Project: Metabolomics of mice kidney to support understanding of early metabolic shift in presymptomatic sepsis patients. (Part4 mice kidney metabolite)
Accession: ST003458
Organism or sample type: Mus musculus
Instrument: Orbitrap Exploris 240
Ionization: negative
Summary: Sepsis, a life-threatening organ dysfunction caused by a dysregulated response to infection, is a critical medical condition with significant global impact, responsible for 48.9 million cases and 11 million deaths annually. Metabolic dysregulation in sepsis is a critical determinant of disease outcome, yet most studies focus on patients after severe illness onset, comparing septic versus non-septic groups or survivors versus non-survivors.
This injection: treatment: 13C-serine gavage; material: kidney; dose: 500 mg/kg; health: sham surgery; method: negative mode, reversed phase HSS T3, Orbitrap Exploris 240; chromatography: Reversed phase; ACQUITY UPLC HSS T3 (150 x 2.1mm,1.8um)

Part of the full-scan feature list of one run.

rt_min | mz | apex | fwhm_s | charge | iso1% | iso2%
5.73 | 213.915 | 8.0e4 | 10 | - | - | -
5.73 | 238.875 | 7.6e4 | 10 | - | - | -
5.73 | 129.867 | 7.1e4 | 11 | - | - | -
5.73 | 248.904 | 6.6e4 | 11 | - | - | -
5.73 | 293.885 | 6.6e4 | 5 | - | - | -
5.73 | 228.846 | 6.0e4 | 6 | - | - | -
5.73 | 243.890 | 5.3e4 | 11 | - | - | -
5.73 | 224.895 | 5.1e4 | 9 | - | - | -
5.73 | 153.913 | 4.7e4 | 13 | - | - | -
5.73 | 189.870 | 4.5e4 | 10 | - | - | -
5.73 | 320.023 | 4.3e4 | 3 | - | - | -
5.73 | 203.886 | 4.2e4 | 9 | - | - | -
5.74 | 131.035 | 1.5e5 | 3 | - | - | -
5.74 | 217.018 | 9.6e4 | 3 | - | - | -
5.74 | 248.887 | 8.2e4 | 11 | - | - | -
5.74 | 338.136 | 6.8e4 | 3 | - | - | -
5.74 | 368.995 | 5.3e4 | 3 | - | - | -
5.74 | 213.873 | 4.6e4 | 11 | - | - | -
5.75 | 371.266 | 1.9e5 | 3 | - | - | -
5.75 | 170.833 | 1.5e5 | 11 | - | - | -
5.75 | 123.902 | 1.1e5 | 13 | - | - | -
5.75 | 257.819 | 8.1e4 | 11 | - | - | -
5.75 | 219.863 | 8.0e4 | 12 | - | - | -
5.75 | 712.473 | 7.7e4 | 3 | - | - | -
5.75 | 261.007 | 7.7e4 | 3 | - | - | -
5.75 | 199.899 | 6.4e4 | 13 | - | - | -
5.75 | 236.930 | 5.8e4 | 12 | - | - | -
5.75 | 303.913 | 5.7e4 | 10 | - | - | -
5.75 | 233.861 | 5.4e4 | 11 | - | - | -
5.75 | 234.924 | 5.3e4 | 6 | - | - | -
5.75 | 279.905 | 4.9e4 | 9 | - | - | -
5.75 | 141.868 | 4.7e4 | 33 | - | - | -
5.75 | 203.906 | 4.4e4 | 11 | - | - | -
5.75 | 252.916 | 4.3e4 | 13 | - | - | -
5.77 | 385.162 | 1.7e5 | 3 | - | - | -
5.77 | 380.157 | 4.8e4 | 3 | - | - | -
5.78 | 279.135 | 1.9e5 | 3 | - | - | -
5.78 | 277.119 | 1.1e5 | 7 | - | - | -
5.78 | 357.214 | 7.3e4 | 2 | - | - | -
5.79 | 421.209 | 1.1e5 | 3 | 1 | 21 | -
5.79 | 329.998 | 1.1e5 | 4 | - | - | -
5.79 | 593.310 | 1.0e5 | 3 | - | - | -
5.79 | 347.031 | 6.1e4 | 3 | - | - | -
5.79 | 203.082 | 5.7e4 | 5 | - | - | -
5.79 | 339.001 | 5.6e4 | 3 | - | - | -
5.79 | 306.077 | 5.6e4 | 3 | - | - | -
5.79 | 242.061 | 5.5e4 | 3 | - | - | -
5.80 | 317.020 | 3.3e5 | 4 | - | - | -
5.80 | 272.024 | 3.2e5 | 3 | - | - | -
5.80 | 281.099 | 3.0e5 | 3 | - | - | -
5.80 | 318.029 | 2.8e5 | 3 | 1 | 12 | -
5.80 | 162.982 | 2.7e5 | 9 | - | - | -
5.80 | 254.080 | 2.4e5 | 3 | - | - | -
5.80 | 378.945 | 2.2e5 | 3 | - | - | -
5.80 | 461.172 | 2.0e5 | 3 | - | - | -
5.80 | 194.046 | 2.0e5 | 3 | - | - | -
5.80 | 286.091 | 1.9e5 | 3 | - | - | -
5.80 | 288.067 | 1.9e5 | 3 | - | - | -
5.80 | 380.942 | 1.9e5 | 4 | 1 | 14 | 34
5.80 | 529.106 | 1.7e5 | 3 | - | - | -
5.80 | 528.097 | 1.6e5 | 3 | - | - | -
5.80 | 301.026 | 1.6e5 | 3 | - | - | -
5.80 | 244.100 | 1.3e5 | 3 | - | - | -
5.80 | 417.953 | 1.3e5 | 3 | - | - | -
5.80 | 146.082 | 1.2e5 | 3 | - | - | -
5.80 | 113.989 | 1.2e5 | 4 | - | - | -
5.80 | 366.982 | 1.1e5 | 3 | - | - | -
5.80 | 353.967 | 1.1e5 | 3 | - | - | -
5.80 | 304.996 | 1.1e5 | 4 | - | - | -
5.80 | 543.108 | 1.1e5 | 2 | - | - | -
5.80 | 370.995 | 9.5e4 | 3 | - | - | -
5.80 | 341.981 | 9.1e4 | 3 | 1 | 36 | -
5.80 | 386.016 | 8.9e4 | 3 | - | - | -
5.80 | 365.974 | 8.6e4 | 4 | - | - | -
5.80 | 351.970 | 8.5e4 | 3 | - | - | -
5.80 | 313.026 | 8.1e4 | 3 | - | - | -
5.80 | 346.962 | 7.8e4 | 4 | - | - | -
5.80 | 219.101 | 7.3e4 | 3 | - | - | -
5.80 | 402.979 | 7.3e4 | 3 | - | - | -
5.80 | 354.078 | 7.2e4 | 3 | - | - | -
5.80 | 269.020 | 7.2e4 | 3 | - | - | -
5.80 | 335.018 | 7.0e4 | 3 | - | - | -
5.80 | 407.924 | 7.0e4 | 3 | - | - | -
5.80 | 256.077 | 7.0e4 | 3 | - | - | -
5.80 | 355.965 | 6.7e4 | 3 | - | - | -
5.80 | 358.070 | 6.6e4 | 3 | - | - | -
5.80 | 340.973 | 6.6e4 | 3 | - | - | -
5.80 | 347.970 | 6.4e4 | 3 | - | - | -
5.80 | 383.011 | 5.4e4 | 3 | - | - | -
5.80 | 260.072 | 5.4e4 | 3 | - | - | -
5.80 | 288.157 | 5.2e4 | 3 | - | - | -
5.80 | 403.068 | 5.1e4 | 3 | - | - | -
5.80 | 100.004 | 4.9e4 | 3 | - | - | -
5.80 | 331.005 | 4.6e4 | 3 | - | - | -
5.80 | 368.979 | 4.5e4 | 3 | - | - | -
5.80 | 112.991 | 4.3e4 | 4 | - | - | -
5.80 | 367.003 | 4.2e4 | 3 | - | - | -
5.81 | 235.109 | 3.3e5 | 3 | 1 | 11 | -
5.81 | 230.997 | 1.3e5 | 3 | - | - | -
5.81 | 589.285 | 6.9e4 | 3 | - | - | -
